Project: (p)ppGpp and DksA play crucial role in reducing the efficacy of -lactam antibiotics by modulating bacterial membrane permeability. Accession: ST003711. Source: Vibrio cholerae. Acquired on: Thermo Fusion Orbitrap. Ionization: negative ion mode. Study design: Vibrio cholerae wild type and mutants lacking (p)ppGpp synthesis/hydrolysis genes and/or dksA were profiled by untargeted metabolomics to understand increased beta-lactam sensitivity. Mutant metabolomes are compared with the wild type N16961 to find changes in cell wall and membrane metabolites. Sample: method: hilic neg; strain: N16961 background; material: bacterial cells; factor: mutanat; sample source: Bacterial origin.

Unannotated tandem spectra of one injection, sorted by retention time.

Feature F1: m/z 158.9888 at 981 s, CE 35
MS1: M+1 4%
59.0135 100
61.0176 8
60.0166 3

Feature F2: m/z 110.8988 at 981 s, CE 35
69.3160 100
84.5818 96
57.2282 91
106.8129 88
95.5851 85
72.7542 84
77.0854 82
67.7580 76
51.1667 76
85.5671 73
73.9665 72

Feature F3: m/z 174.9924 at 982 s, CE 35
59.0134 100
152.2023 21
90.5961 21
169.2804 20
155.6330 20
94.8337 19
88.8601 18

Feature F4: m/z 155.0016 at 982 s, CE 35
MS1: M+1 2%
59.0135 100
76.9697 3

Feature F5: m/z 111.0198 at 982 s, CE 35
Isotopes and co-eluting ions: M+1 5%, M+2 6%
111.0194 100
78.0071 33
83.8108 33
85.8000 30
85.3747 29
74.4424 28

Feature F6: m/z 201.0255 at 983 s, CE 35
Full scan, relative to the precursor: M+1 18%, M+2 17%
59.0135 100
147.1973 10
94.2995 10
186.0324 9
147.6684 8
67.8006 8
71.8058 8
66.0172 8

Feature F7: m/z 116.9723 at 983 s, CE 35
59.0134 100
75.0081 48
52.4719 36
53.1568 34
93.1008 33
90.6629 30

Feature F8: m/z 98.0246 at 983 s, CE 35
60.9928 100
66.4526 90
66.4387 84
71.3990 78
72.4670 77

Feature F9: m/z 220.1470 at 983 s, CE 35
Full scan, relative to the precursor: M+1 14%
220.1465 100
59.0134 76
166.9833 40
205.1228 37
142.9242 36
52.9628 32

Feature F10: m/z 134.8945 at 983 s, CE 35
134.8941 100
59.0135 61
67.2553 30
55.1499 28

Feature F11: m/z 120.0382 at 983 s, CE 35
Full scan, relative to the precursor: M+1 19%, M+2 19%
59.0135 100
60.0168 13

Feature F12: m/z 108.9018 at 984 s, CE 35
83.6513 100
61.2134 93
53.8162 86
95.5600 85
92.3288 81
62.2648 74
54.5318 74
67.0296 71
53.7309 69

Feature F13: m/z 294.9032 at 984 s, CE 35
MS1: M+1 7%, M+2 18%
59.0135 100
229.8521 16
286.2521 15
177.1547 15
64.9810 12

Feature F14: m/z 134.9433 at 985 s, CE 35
59.0134 100
124.9789 70
89.9100 62

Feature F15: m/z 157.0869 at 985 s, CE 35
59.0135 100

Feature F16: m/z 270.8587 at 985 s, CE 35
59.0133 100
159.9078 66
193.0492 59
51.9841 52

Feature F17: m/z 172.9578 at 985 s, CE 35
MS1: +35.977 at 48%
154.9469 100
54.4130 56
89.8839 54
136.5658 54
56.1654 53
84.5693 53
130.8414 52
140.3417 51
57.1457 50
75.6548 48
63.4833 48
84.2322 48
53.1604 48
52.7492 46
54.3367 45

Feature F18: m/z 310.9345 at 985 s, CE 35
59.0133 100
67.0446 40
76.0050 37
122.8940 36
110.9686 36
155.0843 35
251.9101 33
185.0019 32
61.0316 32
90.9332 31

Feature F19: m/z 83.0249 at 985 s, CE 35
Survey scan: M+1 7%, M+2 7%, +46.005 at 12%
68.8823 100
68.5022 95
75.5639 95
51.4466 83

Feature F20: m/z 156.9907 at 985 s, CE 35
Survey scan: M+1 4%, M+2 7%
59.0135 100

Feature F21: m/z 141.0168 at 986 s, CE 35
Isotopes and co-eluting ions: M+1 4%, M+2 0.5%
59.0135 100

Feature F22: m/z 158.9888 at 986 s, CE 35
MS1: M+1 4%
59.0135 100
61.0176 6

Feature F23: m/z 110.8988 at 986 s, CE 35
51.2190 100
80.0319 96
51.3989 83
59.2778 77
93.4756 76
101.3854 74

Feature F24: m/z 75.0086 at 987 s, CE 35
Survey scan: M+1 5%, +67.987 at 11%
75.0083 100
54.2766 37
71.7310 35

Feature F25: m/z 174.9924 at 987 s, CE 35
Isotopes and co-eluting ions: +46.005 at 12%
59.0135 100
122.9337 17
114.5025 17
74.7073 15
54.9539 14
158.6289 14
60.7133 14

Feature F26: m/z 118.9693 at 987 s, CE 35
59.0136 100

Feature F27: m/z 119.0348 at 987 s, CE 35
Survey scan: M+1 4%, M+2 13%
59.0135 100

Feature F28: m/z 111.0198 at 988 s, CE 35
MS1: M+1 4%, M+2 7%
111.0193 100
70.8861 37
81.5544 37
55.8807 35
65.6927 34
68.1138 33
60.7366 33
56.5017 32
95.5379 32
57.0018 32
72.8689 31

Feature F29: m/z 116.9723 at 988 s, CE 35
59.0134 100
73.0290 41
52.3542 28
63.7556 26
60.8610 25
110.9238 24
113.3551 24
73.3480 22
76.2303 22

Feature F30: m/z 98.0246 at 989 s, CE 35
63.8126 100
85.3750 93
80.7676 89
55.1377 89
58.0304 86
69.1773 84
93.4672 81
